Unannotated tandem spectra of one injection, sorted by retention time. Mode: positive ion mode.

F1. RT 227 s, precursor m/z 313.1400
91.055;84|107.967;3|142.948;6|149.023;42|164.930;100|249.907;4

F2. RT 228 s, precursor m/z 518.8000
167.055;27|180.904;90|282.853;47|284.889;65|299.061;93|300.864;80|306.870;78|384.800;47
402.811;100|420.822;20

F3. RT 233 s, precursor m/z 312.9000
91.055;100|142.948;3|149.023;50|164.930;58|249.907;2

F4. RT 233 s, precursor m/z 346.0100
112.100;72|139.915;18|172.029;51|186.045;14|196.878;43|217.027;15|229.998;16|243.006;21
258.030;57|302.019;100

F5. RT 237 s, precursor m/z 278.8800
57.071;9|107.967;10|149.023;100|157.050;3|158.053;4|158.922;4|167.034;3|180.894;15
180.904;15

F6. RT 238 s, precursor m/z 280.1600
57.071;11|149.023;100|150.027;12|167.034;3

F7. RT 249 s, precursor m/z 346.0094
112.100;66|162.009;13|172.029;53|186.045;15|217.027;12|229.998;17|243.006;16|258.030;50
261.017;12|302.019;100

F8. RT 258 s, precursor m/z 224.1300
105.034;3|149.023;100|150.027;11|165.055;8|177.055;50|178.058;8|224.128;52

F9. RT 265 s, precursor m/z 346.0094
112.100;69|152.057;13|162.009;14|172.029;51|186.045;15|217.027;13|229.998;18|243.006;20
258.030;55|302.019;100

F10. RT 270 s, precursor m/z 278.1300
57.071;7|129.018;3|133.050;4|149.023;69|157.049;100|158.053;11|167.034;3|203.091;4

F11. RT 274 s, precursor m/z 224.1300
149.023;100|150.027;12|165.055;5|177.055;51|178.058;9|200.972;2|224.128;33

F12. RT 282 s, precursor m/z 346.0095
112.100;72|162.009;12|172.029;51|186.045;15|217.027;17|229.998;18|243.006;21|258.030;57
302.019;100|346.010;13

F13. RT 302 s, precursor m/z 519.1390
91.058;12|149.045;11|167.055;34|239.095;8|281.051;10|299.061;100|300.061;5|344.976;19
359.028;13|415.036;16

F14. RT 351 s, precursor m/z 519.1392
91.058;13|149.045;12|167.055;34|239.095;8|281.051;12|299.062;100|300.062;6|344.976;21
359.028;14|415.036;14

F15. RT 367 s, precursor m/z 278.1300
57.071;6|129.018;3|133.050;4|149.023;56|157.049;100|158.053;11|167.034;2|185.044;2
203.091;3

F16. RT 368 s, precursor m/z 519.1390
91.058;14|149.045;12|167.055;34|239.095;9|281.051;10|299.061;100|300.061;6|344.976;19
359.028;13|415.036;16

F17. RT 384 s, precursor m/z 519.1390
91.058;15|149.045;10|167.055;35|239.095;10|281.051;11|299.062;100|300.062;6|344.976;19
359.028;15|415.037;12

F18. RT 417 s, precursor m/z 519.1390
91.058;13|149.045;12|167.055;33|223.063;5|239.095;9|281.051;11|299.061;100|344.976;17
359.028;13|415.036;13

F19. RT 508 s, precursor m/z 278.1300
57.071;6|129.018;3|133.050;4|149.023;61|157.049;100|158.053;11|167.034;2|185.044;2
203.091;4

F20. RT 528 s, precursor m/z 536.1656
149.045;8|167.055;25|223.064;6|239.095;9|281.051;11|299.061;100|300.061;6|344.977;10
359.028;12|415.036;24

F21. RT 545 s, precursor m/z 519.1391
91.058;12|149.045;12|167.055;27|223.063;4|239.095;9|281.051;10|299.061;100|344.976;17
359.028;13|415.037;12

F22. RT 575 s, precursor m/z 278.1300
57.071;7|129.018;3|133.050;4|149.023;62|157.049;100|158.053;11|167.034;3|203.091;4

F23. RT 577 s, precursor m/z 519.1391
91.058;12|149.045;12|167.055;35|223.063;5|239.095;9|281.051;10|299.061;100|344.976;18
359.028;13|415.036;15

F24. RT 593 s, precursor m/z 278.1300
57.071;7|129.018;3|133.050;4|149.023;66|157.049;100|158.053;11|167.034;3|203.091;4

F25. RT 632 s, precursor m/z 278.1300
57.071;6|129.018;3|133.050;4|149.023;54|157.049;100|158.053;11|185.044;2|203.091;4

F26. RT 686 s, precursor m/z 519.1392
91.058;11|149.045;12|167.055;31|239.095;9|281.051;11|299.062;100|300.062;7|344.976;18
359.028;15|415.037;13

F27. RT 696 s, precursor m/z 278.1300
57.071;7|129.018;3|133.050;4|149.023;63|157.049;100|158.053;11|167.034;2|203.091;4

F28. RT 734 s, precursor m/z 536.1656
91.058;7|149.045;7|167.055;26|223.063;6|239.095;11|281.051;12|299.061;100|344.976;8
359.028;15|415.036;25

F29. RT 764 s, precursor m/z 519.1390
91.058;13|149.045;11|167.055;32|239.095;8|281.051;11|299.061;100|300.062;6|344.976;18
359.028;14|415.036;13

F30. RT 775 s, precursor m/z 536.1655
149.045;12|167.056;24|223.064;6|239.095;10|281.051;11|299.061;100|300.062;6|344.976;8
359.028;15|415.036;24

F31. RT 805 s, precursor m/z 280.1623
57.071;11|149.023;100|150.027;12|167.034;3

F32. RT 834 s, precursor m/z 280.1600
57.071;10|149.023;100|150.026;12|167.034;3

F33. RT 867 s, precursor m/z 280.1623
57.071;10|149.023;100|150.027;12|167.034;3

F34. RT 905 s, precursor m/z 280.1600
57.071;11|149.023;100|150.026;12|167.034;3

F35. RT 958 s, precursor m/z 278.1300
57.071;5|129.018;3|133.050;4|149.023;51|157.049;100|158.053;11|167.034;2|203.091;4

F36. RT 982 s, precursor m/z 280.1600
57.071;11|149.023;100|150.026;12|167.034;3

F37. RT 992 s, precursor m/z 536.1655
149.045;11|167.055;23|223.063;6|239.095;9|281.051;11|299.062;100|300.062;9|344.976;10
359.028;14|415.037;24

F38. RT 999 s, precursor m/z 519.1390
91.058;12|149.045;14|167.055;32|239.095;8|281.051;10|299.061;100|300.061;5|344.976;17
359.028;12|415.036;12

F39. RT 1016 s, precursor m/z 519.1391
91.058;14|149.045;13|167.055;30|239.095;8|281.051;11|299.061;100|300.062;5|344.976;18
359.028;14|415.036;13

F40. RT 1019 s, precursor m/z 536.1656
91.058;6|149.045;11|167.055;23|223.064;7|239.095;9|281.051;11|299.062;100|344.976;11
359.028;11|415.037;24

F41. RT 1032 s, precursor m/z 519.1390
91.058;11|149.045;11|167.055;30|223.063;6|239.095;8|281.050;11|299.061;100|344.976;18
359.028;14|415.036;13

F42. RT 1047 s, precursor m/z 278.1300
57.071;6|129.018;3|133.049;4|149.023;51|157.049;100|158.053;11|203.091;4

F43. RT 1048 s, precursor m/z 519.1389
91.058;11|149.045;11|167.055;33|223.063;6|239.095;9|281.050;10|299.061;100|344.976;17
359.028;13|415.036;13

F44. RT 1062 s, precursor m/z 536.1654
91.058;6|149.045;8|167.055;22|239.095;10|281.051;11|299.061;100|300.062;7|344.976;9
359.028;11|415.036;23

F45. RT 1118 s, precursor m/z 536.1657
149.045;10|167.055;23|223.064;6|239.095;9|281.051;13|299.061;100|300.062;6|344.976;10
359.029;13|415.037;25

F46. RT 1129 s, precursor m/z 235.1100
101.060;11|164.985;5|175.148;4|179.107;9|192.979;6|207.031;6|217.097;100|217.195;15
218.101;4|235.107;63

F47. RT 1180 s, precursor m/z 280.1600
57.071;12|149.023;100|150.027;12|167.034;3

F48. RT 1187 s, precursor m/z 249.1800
118.078;17|133.101;3|150.068;14|153.055;6|160.125;11|161.096;100|171.065;32|172.068;4
176.120;21|231.086;8

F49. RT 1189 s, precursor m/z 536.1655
149.045;10|167.055;24|223.063;7|239.095;9|281.051;11|299.061;100|300.061;7|344.976;9
359.028;13|415.036;25

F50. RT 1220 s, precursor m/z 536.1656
91.058;6|149.045;10|167.055;24|239.094;10|281.051;10|299.061;100|300.062;8|344.976;10
359.028;13|415.036;21

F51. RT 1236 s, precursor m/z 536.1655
149.045;13|167.055;24|223.064;7|239.095;6|281.051;10|299.061;100|300.062;7|344.976;9
359.028;11|415.036;29

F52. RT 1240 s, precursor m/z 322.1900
71.086;4|89.060;6|111.117;4|149.023;31|151.096;4|157.050;100|171.138;5|203.091;46
277.128;5|299.062;8

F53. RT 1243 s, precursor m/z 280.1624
57.071;11|149.023;100|150.027;12|167.034;3

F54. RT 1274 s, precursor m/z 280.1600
57.071;12|149.023;100|150.027;12|167.034;3

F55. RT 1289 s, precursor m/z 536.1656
91.058;5|149.045;9|167.055;22|239.095;8|281.051;11|299.062;100|300.063;7|344.977;8
359.029;11|415.037;24

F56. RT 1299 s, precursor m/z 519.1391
91.058;13|149.045;11|167.055;34|239.095;10|281.051;10|299.062;100|300.063;4|344.976;19
359.028;14|415.036;15

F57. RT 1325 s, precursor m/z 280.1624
57.071;11|149.023;100|150.027;12|167.034;3

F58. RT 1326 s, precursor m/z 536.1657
149.045;10|167.055;22|223.063;6|239.095;11|281.051;11|299.061;100|300.062;6|344.976;9
359.028;12|415.036;28

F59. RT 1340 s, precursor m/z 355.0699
59.050;11|73.048;18|91.058;93|103.076;67|199.074;13|257.247;8|268.978;11|285.009;74
303.020;31|355.070;100

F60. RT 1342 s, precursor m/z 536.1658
91.058;7|149.045;12|167.055;25|239.095;10|281.050;12|299.061;100|300.062;7|344.976;10
359.028;13|415.036;25

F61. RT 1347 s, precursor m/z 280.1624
57.071;11|149.023;100|150.027;12|167.034;3

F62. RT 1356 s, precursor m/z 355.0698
59.050;10|73.047;18|91.058;87|103.076;56|199.073;9|205.086;14|268.978;10|285.009;70
303.020;25|355.070;100

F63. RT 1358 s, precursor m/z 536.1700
91.058;5|149.045;8|167.055;23|239.095;8|281.051;11|299.061;100|300.061;6|344.976;8
359.028;13|415.036;23

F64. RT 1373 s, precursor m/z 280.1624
57.071;12|149.023;100|150.027;13|167.034;3

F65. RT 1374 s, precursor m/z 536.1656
149.045;10|167.055;29|223.064;6|239.095;9|281.051;12|299.061;100|300.062;7|344.977;9
359.028;13|415.037;26

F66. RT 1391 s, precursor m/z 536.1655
91.058;6|149.045;9|167.055;29|239.095;10|281.051;11|299.061;100|300.062;7|344.976;11
359.028;11|415.036;26

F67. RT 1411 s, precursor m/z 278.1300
57.071;6|129.018;3|133.050;4|149.023;58|157.049;100|158.053;12|203.091;4

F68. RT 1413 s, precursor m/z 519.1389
91.058;12|149.045;11|167.055;33|239.095;9|281.051;10|299.061;100|300.062;6|344.976;19
359.028;14|415.036;15

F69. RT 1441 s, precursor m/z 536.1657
149.045;10|167.056;26|223.063;6|239.095;9|281.051;13|299.062;100|300.062;7|344.977;10
359.028;12|415.037;30

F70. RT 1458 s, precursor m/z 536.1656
91.058;7|149.045;10|167.055;25|239.095;9|281.051;11|299.061;100|300.062;8|344.976;10
359.028;13|415.036;28

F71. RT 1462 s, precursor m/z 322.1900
89.060;5|100.112;3|111.117;3|149.023;18|151.096;3|157.050;100|171.138;5|203.091;44
277.128;4|299.061;6

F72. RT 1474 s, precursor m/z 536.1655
149.045;9|167.055;24|223.063;7|239.094;8|281.051;11|299.061;100|300.062;7|344.976;9
359.028;14|415.036;24

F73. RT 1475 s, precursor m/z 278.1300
57.071;7|129.018;3|133.050;4|149.023;67|157.049;100|158.053;11|167.034;2|203.091;3

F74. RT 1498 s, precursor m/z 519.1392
91.058;13|149.045;11|167.055;31|223.063;6|239.095;11|281.051;10|299.062;100|344.977;20
359.028;12|415.037;15

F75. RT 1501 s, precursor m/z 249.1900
118.078;16|133.101;4|150.068;14|160.125;12|161.096;100|162.099;3|176.120;19

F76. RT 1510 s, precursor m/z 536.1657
149.045;12|167.055;25|223.064;6|239.095;10|281.051;11|299.061;100|300.061;6|344.976;10
359.028;14|415.037;24

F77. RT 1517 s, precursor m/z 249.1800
115.076;3|118.078;17|133.101;4|150.068;14|160.125;11|161.096;100|162.099;3|176.120;20

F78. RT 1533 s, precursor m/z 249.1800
115.076;3|118.078;17|133.101;4|150.068;15|160.125;11|161.096;100|162.099;3|176.120;20

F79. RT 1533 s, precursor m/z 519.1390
91.058;15|149.045;14|167.055;34|223.063;5|239.095;6|281.051;12|299.061;100|344.976;17
359.028;13|415.036;14

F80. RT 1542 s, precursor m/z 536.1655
149.045;10|167.055;26|223.064;6|239.095;9|281.051;12|299.061;100|300.062;7|344.976;10
359.028;13|415.037;23

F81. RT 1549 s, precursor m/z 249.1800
115.076;2|118.078;17|133.101;4|150.067;15|160.125;12|161.096;100|162.099;3|176.120;19

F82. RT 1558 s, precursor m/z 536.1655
149.045;9|167.055;24|223.064;6|239.095;9|281.051;11|299.062;100|300.062;6|344.976;8
359.028;12|415.037;29

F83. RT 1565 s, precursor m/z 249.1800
118.078;16|133.101;4|150.067;15|160.125;12|161.096;100|162.099;3|176.120;19

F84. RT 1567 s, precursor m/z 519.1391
91.058;14|149.045;10|167.055;34|223.063;5|239.095;9|281.051;12|299.061;100|344.976;18
359.028;14|415.036;16

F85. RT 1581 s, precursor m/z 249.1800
118.078;17|133.101;4|150.067;14|160.125;11|161.096;100|162.099;2|176.120;20

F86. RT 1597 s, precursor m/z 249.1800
118.078;18|133.101;4|150.067;15|160.125;12|161.096;100|162.099;2|176.119;19

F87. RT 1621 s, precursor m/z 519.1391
91.058;15|167.055;34|299.062;100|344.976;20|359.028;17|396.144;25|414.155;45|415.037;18
415.158;16|432.165;23

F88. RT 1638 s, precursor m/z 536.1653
91.058;5|149.045;9|167.055;25|223.064;5|239.095;7|281.050;10|299.061;100|344.976;11
359.028;13|415.036;24

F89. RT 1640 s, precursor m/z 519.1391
91.058;14|167.055;35|222.076;18|299.061;100|344.976;20|396.144;36|414.154;75|415.036;15
415.158;25|432.165;35

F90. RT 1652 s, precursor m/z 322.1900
89.060;7|149.023;19|157.049;100|177.007;16|203.091;50|233.044;8|262.097;12|288.076;9
299.062;8|305.103;7

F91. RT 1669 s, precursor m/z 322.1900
149.012;5|149.023;17|157.050;100|171.138;5|177.007;39|195.017;7|203.091;43|233.044;4
249.101;5|299.062;4

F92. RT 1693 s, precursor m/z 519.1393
91.058;12|149.045;13|167.055;33|222.076;26|299.061;100|344.976;17|359.028;13|396.144;27
414.154;60|415.158;22

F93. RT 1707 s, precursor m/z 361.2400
285.076;8|297.076;14|299.200;5|307.205;3|315.086;8|315.195;3|325.216;6|343.081;100
343.227;10|344.084;9

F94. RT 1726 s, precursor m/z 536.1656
149.045;7|167.055;24|223.063;5|239.095;10|281.051;11|299.061;100|300.062;5|344.976;9
359.028;12|415.036;24

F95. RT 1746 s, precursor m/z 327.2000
59.050;18|98.985;100|117.091;14|174.992;39|187.112;13|237.127;7|255.138;9|267.138;9
291.174;10|309.185;25

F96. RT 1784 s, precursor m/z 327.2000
59.050;10|98.985;100|117.091;9|174.992;38|187.112;13|266.162;11|267.138;11|285.148;10
309.185;20|327.195;52

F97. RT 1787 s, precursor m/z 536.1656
91.058;6|149.045;7|167.056;24|239.095;9|281.051;14|299.062;100|300.062;7|344.977;10
359.028;11|415.037;24

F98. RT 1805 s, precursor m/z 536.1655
149.045;11|167.055;24|223.064;6|239.095;8|281.051;11|299.061;100|300.062;8|344.976;9
359.028;14|415.036;22

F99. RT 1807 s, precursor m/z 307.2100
178.050;11|179.034;17|196.060;29|201.149;9|222.040;10|229.086;27|235.148;21|239.066;80
247.096;100|307.205;19

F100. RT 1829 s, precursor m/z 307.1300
178.050;10|179.034;16|196.060;28|201.148;10|229.086;28|235.148;82|239.066;76|247.096;100
289.195;11|307.129;73

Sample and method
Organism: Aspergillus nidulans
Acquired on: Q Exactive
Preparation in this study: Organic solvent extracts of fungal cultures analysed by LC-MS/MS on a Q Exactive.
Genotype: wild type
Extract: organic solvent extract
Strain: FGSC A4
Study: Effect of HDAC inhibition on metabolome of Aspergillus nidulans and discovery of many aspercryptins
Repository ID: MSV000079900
